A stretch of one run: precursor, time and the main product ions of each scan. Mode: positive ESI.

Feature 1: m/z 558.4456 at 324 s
[107.973,65], [117.084,73], [119.078,71], [152.077,87], [158.972,78], [163.114,87],
[175.133,73], [205.094,82], [205.146,82], [237.077,80], [237.114,71], [242.060,69],
[243.122,73], [250.183,82], [300.983,73], [314.163,80], [316.146,78], [320.214,60],
[327.129,73], [329.162,69], [331.114,64], [331.166,60], [334.183,69], [335.155,100],
[367.137,65], [418.328,76], [430.828,80], [437.405,80], [437.813,73], [438.876,71],
[455.106,67], [466.767,84], [484.801,65], [541.865,82], [554.860,67], [555.390,62]

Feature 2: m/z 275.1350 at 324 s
[95.084,41], [107.088,47], [109.103,47], [111.020,50], [112.986,49], [123.035,53],
[129.010,49], [131.000,49], [149.131,37], [173.137,36], [174.054,55], [179.984,35],
[187.007,45], [194.908,44], [194.992,47], [196.878,35], [198.929,78], [205.040,50],
[205.910,50], [217.943,51], [218.154,50], [219.105,42], [221.148,44], [222.144,55],
[222.984,50], [230.930,69], [233.092,54], [234.947,93], [241.097,42], [249.925,71],
[251.108,100], [252.961,43], [253.959,41], [258.247,46], [263.054,44], [273.165,74]

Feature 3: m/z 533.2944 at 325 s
[148.185,54], [183.132,64], [189.007,53], [228.950,49], [241.063,54], [250.174,76],
[262.306,44], [265.173,100], [278.147,51], [283.091,62], [291.121,57], [291.192,46],
[299.119,54], [301.053,47], [305.173,76], [308.153,46], [309.136,40], [325.982,43],
[342.206,53], [343.065,56], [344.933,61], [348.008,57], [360.996,61], [363.288,40],
[373.241,50], [401.158,53], [414.835,43], [418.406,65], [439.189,56], [477.015,43],
[477.959,49], [491.287,54], [494.987,47], [495.057,62], [516.271,44], [530.267,42]

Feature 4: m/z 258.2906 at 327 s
[88.911,42], [95.088,37], [107.086,40], [109.101,44], [136.924,33], [143.085,43],
[145.097,29], [147.105,45], [147.983,31], [148.131,43], [153.040,42], [154.932,61],
[166.964,55], [173.084,52], [185.130,51], [193.015,37], [198.916,39], [200.922,100],
[201.080,14], [216.930,54], [218.942,83], [219.090,39], [240.179,52], [242.002,35],
[249.088,16]

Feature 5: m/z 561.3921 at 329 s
[73.942,100], [174.940,86], [184.069,54], [187.140,84], [217.026,60], [232.159,61],
[262.176,77], [273.159,61], [302.975,56], [306.195,54], [323.148,68], [324.832,63],
[337.114,68], [338.021,54], [338.874,70], [356.148,65], [370.871,93], [377.149,56],
[379.170,74], [388.886,58], [398.871,84], [408.787,77], [416.802,67], [422.076,60],
[424.689,60], [428.863,58], [447.397,77], [476.248,61], [482.266,70], [485.484,53],
[485.769,56], [489.906,75], [502.849,58], [521.811,49], [553.200,98], [559.270,79]

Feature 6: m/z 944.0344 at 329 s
[310.231,65], [403.132,80], [465.309,51], [527.340,51], [533.270,75], [551.254,67],
[556.660,22], [568.775,93], [637.409,65], [686.943,45], [697.344,67], [704.641,36],
[738.666,58], [744.737,100], [768.674,75], [782.359,40], [791.583,31], [803.195,47],
[854.212,40], [860.220,47], [877.067,38], [883.268,45], [885.268,40], [896.770,27]

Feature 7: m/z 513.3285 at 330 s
[103.055,27], [104.104,26], [107.084,27], [121.101,25], [129.064,29], [131.085,50],
[159.117,30], [161.132,47], [169.098,26], [173.103,30], [173.132,48], [175.106,26],
[175.145,98], [183.121,31], [184.074,100], [189.136,26], [215.182,28], [221.154,37],
[232.912,30], [241.189,28], [257.192,26], [259.207,29], [276.125,30], [282.127,26],
[286.022,25], [293.176,44], [308.146,30], [308.355,25], [320.688,26], [333.154,30],
[349.279,28], [350.887,29], [359.866,32], [389.157,35], [402.849,26], [477.962,26]

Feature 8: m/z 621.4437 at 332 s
[135.075,65], [159.062,87], [224.055,60], [260.057,60], [274.154,84], [290.106,64],
[325.159,51], [338.882,62], [339.193,49], [345.990,82], [352.148,82], [365.187,85],
[369.099,49], [375.116,65], [384.175,65], [391.280,56], [394.195,80], [399.254,84],
[401.229,80], [429.849,75], [433.841,64], [434.347,49], [438.192,73], [441.373,56],
[442.741,55], [451.690,71], [452.811,55], [478.215,56], [485.208,53], [492.823,73],
[509.819,100], [520.331,60], [528.755,55], [550.928,51], [594.791,82], [619.344,65]

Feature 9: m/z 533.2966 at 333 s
[105.018,45], [113.062,69], [129.082,69], [131.087,71], [177.026,47], [184.079,55],
[186.034,49], [191.106,64], [203.047,56], [204.064,61], [225.111,47], [247.031,58],
[251.024,57], [259.194,51], [265.098,93], [277.178,48], [294.059,60], [309.132,49],
[309.156,55], [315.167,75], [321.159,69], [321.241,60], [326.881,67], [338.237,61],
[343.157,55], [351.137,51], [364.244,55], [371.217,97], [427.118,100], [451.821,45],
[452.176,51], [458.304,56], [473.257,55], [476.827,53], [495.850,58], [512.862,49]

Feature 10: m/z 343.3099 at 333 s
[81.908,22], [97.062,18], [109.099,19], [131.005,26], [137.130,21], [139.146,19],
[156.029,24], [158.906,21], [168.894,14], [170.034,32], [183.175,17], [184.111,22],
[184.176,14], [211.040,21], [212.924,26], [217.050,18], [229.981,18], [240.230,100],
[241.112,14], [241.233,21], [242.235,16], [244.202,21], [245.022,21], [245.047,17],
[251.940,22], [252.999,28], [255.087,15], [272.854,18], [277.098,21], [282.151,19],
[296.926,15], [304.926,18], [307.151,18], [326.168,16], [327.151,16], [328.260,20]

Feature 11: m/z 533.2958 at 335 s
[162.921,52], [164.921,66], [173.126,46], [185.038,100], [185.133,51], [203.053,90],
[218.057,58], [255.061,62], [258.285,51], [259.204,57], [276.132,87], [289.164,53],
[291.114,60], [303.156,47], [309.128,51], [336.913,54], [349.234,51], [350.872,54],
[353.161,46], [359.179,51], [359.401,54], [361.109,56], [368.881,54], [377.107,58],
[379.923,51], [385.131,65], [391.206,54], [395.184,47], [404.053,48], [419.203,46],
[432.817,47], [444.061,54], [449.134,57], [458.794,51], [481.309,52], [495.796,48]

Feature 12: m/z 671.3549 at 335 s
[94.886,27], [105.069,42], [121.101,25], [123.144,28], [129.068,27], [133.102,28],
[137.130,26], [145.049,67], [145.097,26], [146.103,25], [161.135,41], [163.060,26],
[163.111,45], [173.113,25], [175.148,24], [177.124,29], [185.142,26], [213.162,28],
[215.178,37], [216.174,30], [217.085,31], [231.206,27], [241.193,46], [257.192,37],
[259.206,100], [269.109,24], [296.182,27], [322.667,26], [332.152,25], [333.243,27],
[351.248,38], [365.156,27], [485.138,28], [490.858,28], [495.300,33], [535.281,25]

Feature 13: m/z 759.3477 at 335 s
[145.056,49], [195.103,40], [201.126,47], [275.044,87], [292.981,41], [293.929,38],
[305.110,48], [321.052,47], [335.078,41], [339.061,79], [349.204,51], [380.986,44],
[421.113,38], [434.255,51], [437.189,40], [438.859,57], [449.045,43], [454.863,44],
[455.104,100], [456.117,55], [534.270,42], [545.020,52], [549.537,49], [563.879,65],
[571.443,51], [580.595,55], [582.544,78], [608.587,46], [683.667,45], [695.307,43],
[697.023,40], [697.343,44], [700.221,52], [710.572,58], [713.306,59], [715.302,40]

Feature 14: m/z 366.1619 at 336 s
[95.082,49], [111.048,71], [111.077,40], [116.946,49], [117.060,41], [122.105,42],
[131.086,69], [187.018,48], [187.952,39], [211.127,42], [214.982,43], [229.110,39],
[233.013,52], [236.082,44], [240.102,46], [248.762,36], [251.125,100], [253.106,44],
[268.140,58], [270.986,40], [272.900,41], [277.954,41], [278.887,44], [288.153,45],
[288.877,52], [303.697,38], [311.017,40], [311.179,38], [316.953,43], [322.173,64],
[330.138,40], [336.165,46], [343.256,41], [364.149,41], [364.241,40], [364.273,42]

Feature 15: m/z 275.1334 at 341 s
[109.029,28], [111.045,28], [124.992,26], [126.083,31], [131.002,31], [133.031,26],
[133.104,26], [140.146,30], [147.029,30], [149.019,31], [156.035,100], [159.997,28],
[165.041,36], [167.024,52], [171.029,28], [173.090,27], [175.150,35], [183.022,29],
[184.070,32], [188.969,27], [201.005,29], [202.118,28], [213.089,27], [215.189,27],
[216.941,46], [220.962,28], [227.957,26], [234.891,28], [234.950,46], [235.166,31],
[241.074,29], [251.116,36], [253.135,31], [263.093,31], [267.130,29], [272.147,34]

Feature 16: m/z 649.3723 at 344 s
[106.079,19], [109.101,22], [115.094,22], [119.082,17], [121.101,27], [135.086,18],
[136.117,23], [145.107,37], [146.055,22], [149.137,22], [163.056,20], [165.128,20],
[170.138,20], [173.131,27], [189.163,22], [191.186,25], [213.130,18], [215.177,35],
[219.014,20], [219.206,22], [233.185,100], [234.191,18], [307.235,22], [325.237,22],
[347.262,19], [383.232,20], [388.883,18], [420.872,20], [499.851,24], [533.269,20],
[541.231,18], [547.244,20], [574.841,18], [595.811,20], [629.375,19], [634.108,17]

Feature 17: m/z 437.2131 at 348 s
[99.081,59], [119.082,100], [121.100,55], [125.099,44], [159.077,57], [161.096,51],
[168.002,66], [169.044,45], [174.041,41], [175.017,43], [185.030,45], [196.177,53],
[202.058,48], [207.063,53], [237.055,65], [240.911,45], [261.049,47], [275.163,51],
[283.057,41], [286.244,41], [297.063,53], [297.869,49], [298.048,42], [304.682,62],
[305.030,47], [305.210,45], [329.165,43], [337.132,47], [337.194,42], [342.898,45],
[361.211,42], [375.277,48], [376.253,47], [396.879,44], [400.451,60], [434.271,48]

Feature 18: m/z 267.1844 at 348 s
[95.084,19], [98.983,100], [105.107,14], [121.100,29], [128.059,14], [129.061,16],
[133.040,16], [133.056,13], [134.950,14], [137.060,15], [143.016,14], [145.020,13],
[149.048,23], [151.025,17], [157.032,21], [159.049,17], [161.006,15], [161.026,18],
[162.071,16], [167.039,13], [181.082,17], [181.104,13], [183.070,16], [191.018,14],
[201.072,15], [213.034,15], [214.909,18], [219.051,17], [219.093,13], [219.983,13],
[224.037,16], [229.100,16], [237.917,16], [238.012,13], [251.109,18], [254.956,14]

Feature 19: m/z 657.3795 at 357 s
[107.047,36], [119.083,42], [121.100,61], [133.098,58], [145.050,30], [161.130,46],
[163.064,30], [163.141,39], [173.040,31], [173.129,38], [175.146,31], [183.067,37],
[201.075,31], [203.177,31], [217.156,31], [237.215,33], [241.188,35], [259.201,31],
[275.124,35], [279.163,30], [284.113,31], [321.184,31], [328.217,36], [333.240,100],
[353.012,39], [356.137,33], [357.156,39], [357.656,31], [392.316,36], [394.116,32],
[435.072,32], [437.184,38], [440.699,44], [548.128,40], [597.200,31], [608.008,34]

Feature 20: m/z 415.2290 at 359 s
[103.962,23], [106.085,17], [107.084,17], [113.055,21], [115.068,22], [119.084,100],
[121.113,20], [123.115,19], [131.071,18], [133.065,41], [134.991,17], [135.078,20],
[136.085,22], [137.053,18], [141.088,23], [156.034,26], [163.152,20], [168.090,18],
[172.010,19], [183.003,23], [191.051,19], [193.084,20], [193.148,24], [199.090,18],
[208.067,21], [211.121,16], [227.966,22], [230.930,20], [239.123,18], [281.178,17],
[304.026,23], [339.186,21], [361.105,26], [367.194,17], [367.236,28], [397.260,21]

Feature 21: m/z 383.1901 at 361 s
[98.974,28], [109.122,44], [121.087,30], [133.067,57], [137.053,28], [147.026,34],
[149.056,35], [166.996,28], [173.014,28], [179.071,36], [184.068,31], [191.024,35],
[199.113,28], [214.070,28], [219.049,44], [220.057,32], [221.117,43], [222.046,43],
[228.056,30], [243.016,30], [259.050,32], [275.084,32], [289.039,28], [292.739,37],
[297.170,28], [302.144,100], [311.067,32], [323.145,28], [330.666,35], [333.245,34],
[335.159,34], [348.286,28], [349.234,34], [360.244,36], [374.176,29], [381.192,33]

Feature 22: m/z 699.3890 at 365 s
[104.104,47], [159.122,67], [173.137,52], [175.059,54], [180.106,54], [201.064,52],
[223.136,48], [240.189,47], [285.215,53], [286.099,65], [311.067,46], [313.159,57],
[333.161,53], [343.175,65], [346.161,82], [366.656,48], [377.269,67], [401.197,52],
[418.931,54], [422.151,51], [426.234,100], [435.264,57], [437.191,70], [438.194,79],
[454.473,61], [470.214,67], [487.267,48], [494.805,51], [505.259,52], [526.378,52],
[537.310,61], [546.150,63], [550.223,47], [552.504,49], [603.253,77], [640.227,47]

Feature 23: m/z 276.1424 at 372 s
[50.974,24], [77.937,20], [96.012,23], [111.017,23], [115.020,23], [119.024,24],
[119.084,35], [121.001,23], [121.100,22], [124.999,22], [127.039,21], [131.001,100],
[132.004,21], [132.027,23], [135.119,21], [147.031,50], [149.012,61], [149.029,26],
[156.036,89], [157.034,29], [158.034,30], [158.992,22], [165.032,26], [167.024,23],
[175.148,21], [185.016,22], [191.026,21], [191.175,23], [196.995,30], [201.011,31],
[213.944,20], [240.094,25], [251.046,21], [253.160,21], [254.988,21], [274.289,21]

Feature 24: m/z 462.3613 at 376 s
[97.102,40], [106.073,42], [121.105,58], [127.041,59], [135.077,46], [136.115,45],
[149.092,100], [155.086,47], [159.122,48], [165.085,51], [179.074,57], [183.121,43],
[184.071,51], [185.131,47], [187.113,43], [193.123,42], [209.102,55], [209.992,55],
[211.214,43], [221.134,42], [228.057,45], [247.151,43], [264.149,42], [274.164,43],
[293.049,54], [312.047,41], [315.159,77], [319.182,68], [328.177,43], [359.239,47],
[368.114,42], [386.240,47], [392.364,46], [405.222,43], [405.262,49], [425.236,42]

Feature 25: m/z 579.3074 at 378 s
[92.073,16], [119.087,14], [143.090,17], [167.073,16], [223.094,14], [244.978,16],
[249.004,21], [269.223,16], [275.042,14], [279.218,28], [292.035,21], [293.189,14],
[295.340,15], [299.155,14], [301.148,14], [301.177,15], [303.151,16], [309.132,14],
[315.202,15], [317.206,22], [341.056,25], [347.177,15], [347.674,15], [353.264,100],
[354.269,25], [401.273,15], [416.848,14], [437.287,16], [448.911,15], [490.233,16],
[507.229,26], [525.266,19], [534.289,14], [550.322,16], [562.362,16], [576.385,26]

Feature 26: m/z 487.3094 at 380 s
[87.897,81], [98.974,74], [106.073,72], [122.914,83], [123.040,70], [124.084,77],
[129.066,100], [132.100,70], [139.074,70], [147.116,92], [149.046,87], [153.055,72],
[160.065,81], [173.019,75], [185.044,72], [188.097,75], [217.168,77], [244.132,96],
[282.285,81], [283.272,85], [325.235,77], [337.122,96], [343.124,79], [345.129,89],
[399.241,79], [409.376,79], [410.226,94], [425.270,98], [428.687,94], [430.853,74],
[435.223,72], [447.840,77], [465.046,77], [484.310,72], [485.196,94], [485.463,89]

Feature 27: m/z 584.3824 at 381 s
[95.049,6], [115.041,6], [162.946,7], [170.073,7], [174.031,6], [184.073,6],
[199.144,6], [209.090,6], [210.139,6], [232.084,7], [239.230,5], [242.291,6],
[270.977,8], [293.131,7], [301.139,5], [316.224,7], [320.268,6], [333.190,6],
[361.650,6], [367.189,8], [369.184,5], [385.276,7], [394.148,6], [396.673,7],
[397.220,6], [402.151,6], [407.260,5], [414.234,7], [425.278,6], [481.249,11],
[488.221,6], [505.523,5], [525.281,100], [526.286,32], [527.297,12], [544.359,8]

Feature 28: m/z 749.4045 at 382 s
[104.104,75], [127.037,66], [163.055,76], [167.101,76], [179.066,71], [195.111,81],
[226.020,73], [263.180,95], [289.151,64], [294.199,66], [306.018,63], [349.308,64],
[359.224,73], [361.211,73], [371.175,68], [384.179,75], [389.303,70], [391.304,86],
[392.683,98], [393.303,66], [403.189,61], [406.276,66], [423.235,68], [433.153,78],
[440.157,71], [440.249,66], [459.242,78], [481.240,61], [493.163,86], [502.333,75],
[504.700,100], [525.272,63], [576.230,81], [579.277,80], [617.230,70], [682.262,64]

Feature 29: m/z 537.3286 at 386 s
[104.107,100], [116.068,52], [123.042,45], [123.119,49], [125.064,59], [149.063,47],
[172.922,63], [173.129,53], [185.036,47], [201.157,52], [214.061,55], [245.225,49],
[255.046,50], [257.251,51], [258.276,49], [264.917,51], [269.054,52], [277.148,60],
[277.944,61], [279.067,48], [281.132,49], [291.162,47], [292.968,50], [296.985,47],
[307.193,48], [309.136,47], [310.186,58], [314.143,53], [338.025,53], [340.195,49],
[357.890,47], [367.188,81], [408.756,65], [419.041,48], [425.322,48], [491.181,49]

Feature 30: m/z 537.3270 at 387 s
[97.027,80], [103.075,68], [104.108,63], [121.107,63], [149.094,65], [158.035,87],
[161.061,70], [175.164,90], [184.073,83], [185.076,75], [186.069,78], [189.136,87],
[195.097,62], [212.161,78], [242.288,62], [250.196,67], [263.031,65], [263.128,63],
[268.212,73], [271.167,77], [275.157,62], [305.141,70], [323.134,70], [327.096,82],
[369.830,78], [375.131,62], [384.230,100], [407.360,80], [449.227,63], [455.964,70],
[473.279,68], [484.034,65], [504.208,68], [526.912,95], [534.354,63], [535.279,70]

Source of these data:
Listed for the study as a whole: Acropora, Porites
Instrument: maXis
Material: coral or algae tissue disc
Extract: 70% methanol
Setting: Malden island
Transect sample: A
Method: maXis qTOF positive mode
Study: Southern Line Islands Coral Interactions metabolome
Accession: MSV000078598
